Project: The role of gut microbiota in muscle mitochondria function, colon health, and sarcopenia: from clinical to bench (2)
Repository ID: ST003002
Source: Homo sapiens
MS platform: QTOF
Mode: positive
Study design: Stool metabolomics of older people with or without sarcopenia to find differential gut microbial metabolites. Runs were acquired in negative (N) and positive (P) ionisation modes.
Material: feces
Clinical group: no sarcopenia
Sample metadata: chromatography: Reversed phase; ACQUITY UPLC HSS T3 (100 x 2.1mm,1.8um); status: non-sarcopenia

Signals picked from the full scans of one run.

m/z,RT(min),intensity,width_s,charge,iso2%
330.337,8.19,2.9e4,4,1,2
374.363,8.22,8.4e3,4,1,-
395.240,8.27,5.4e3,3,1,-
355.248,8.27,1.3e4,3,1,-
470.326,8.28,1.3e4,7,1,5
785.593,8.30,5.0e4,3,1,6
807.574,8.30,2.5e4,3,1,7
357.279,8.30,8.8e3,3,1,-
892.549,8.30,2.1e3,3,1,-
415.282,8.30,1.4e3,3,1,-
415.320,8.34,1.5e3,4,1,-
420.341,8.36,9.1e3,4,1,8
438.351,8.36,4.4e3,4,1,13
419.335,8.36,3.5e3,4,-,-
460.333,8.36,2.0e3,3,1,-
875.694,8.37,5.3e3,3,1,30
897.676,8.37,1.6e3,2,1,33
297.242,8.39,1.8e3,68,-,-
335.183,8.62,3.6e3,3,-,-
313.201,8.62,1.4e3,3,-,-
281.175,8.62,2.6e3,3,1,-
223.170,8.64,2.7e4,3,1,-
457.367,8.64,1.6e3,4,1,-
454.293,8.69,3.0e3,4,1,-
410.305,8.74,2.5e3,3,1,-
321.243,9.01,2.5e4,4,1,2
367.284,9.02,2.3e3,6,1,-
618.427,9.08,1.8e3,3,1,-
343.222,9.24,2.1e3,4,1,-
383.279,9.24,1.6e3,3,1,-
281.247,9.26,1.5e3,4,-,-
501.354,9.27,2.4e3,3,1,-
322.274,9.29,1.6e3,3,-,-
510.354,9.36,2.6e3,5,1,-
375.251,9.45,7.2e3,3,1,-
353.269,9.45,6.4e3,3,1,-
335.258,9.45,2.7e3,3,1,-
319.224,9.54,4.3e3,4,1,-
279.232,9.54,1.6e3,76,-,-
431.315,9.58,1.4e3,4,1,-
353.269,9.61,2.5e3,8,1,-
399.287,9.75,2.3e4,3,1,2
359.294,9.75,3.1e3,3,1,-
415.261,9.75,2.1e3,3,1,-
775.582,9.75,1.5e3,3,1,-
897.489,9.75,2.0e3,3,1,19
185.115,9.79,1.5e3,3,-,-
369.263,9.80,2.3e3,3,1,-
409.256,9.82,1.5e3,3,1,-
429.319,9.84,1.7e3,4,1,-
323.256,9.84,9.1e3,3,1,-
645.503,9.84,3.0e3,3,1,-
283.264,9.85,1.1e4,5,1,-
445.162,9.85,2.7e3,3,1,-
345.237,9.85,1.8e3,7,1,-
705.435,9.85,1.5e3,2,-,-
265.252,9.86,1.4e3,5,-,-
414.357,9.91,1.5e3,3,1,-
436.339,9.92,2.0e3,3,1,-
324.290,9.93,2.7e4,3,1,1
346.271,9.93,1.8e3,4,1,-
227.126,9.94,4.1e3,11,-,-
185.115,9.96,2.8e3,11,-,-
553.279,9.97,1.4e3,3,1,-
87.044,9.98,1.5e3,11,-,-
455.334,10.06,6.8e3,5,1,-
321.240,10.09,1.1e4,4,1,-
299.258,10.09,3.1e3,4,1,-
641.471,10.09,1.5e3,3,1,-
281.247,10.09,2.8e3,4,1,-
343.222,10.10,2.6e3,5,-,-
556.441,10.10,1.7e3,7,1,-
512.415,10.12,2.0e3,7,1,-
468.389,10.17,2.2e3,7,1,-
429.319,10.17,1.4e3,8,1,-
441.373,10.19,1.3e4,3,1,4
424.364,10.19,2.3e3,6,1,-
423.362,10.19,2.0e3,3,-,-
618.427,10.23,2.4e3,3,1,-
501.355,10.24,1.4e3,4,1,-
501.391,10.28,2.6e3,3,1,-
280.263,10.34,2.5e3,3,1,-
300.290,10.39,7.9e3,3,1,-
538.386,10.41,1.5e3,8,1,-
335.258,10.43,1.7e3,4,1,-
600.416,10.43,1.4e3,14,-,-
537.249,10.48,5.8e3,3,1,6
618.426,10.53,1.9e3,7,-,-
356.316,10.53,1.4e3,3,-,-
658.509,10.56,1.7e3,8,-,-
614.483,10.64,2.5e3,9,-,-
326.305,10.65,5.0e3,4,1,-
618.427,10.65,2.3e3,4,1,15
570.457,10.67,3.8e3,8,1,-
487.360,10.68,2.0e3,9,-,-
526.431,10.70,5.4e3,9,1,5
482.405,10.73,5.7e3,8,-,-
560.368,10.73,1.7e3,11,1,-
538.387,10.75,1.3e4,11,1,4
443.334,10.75,3.2e3,8,1,-
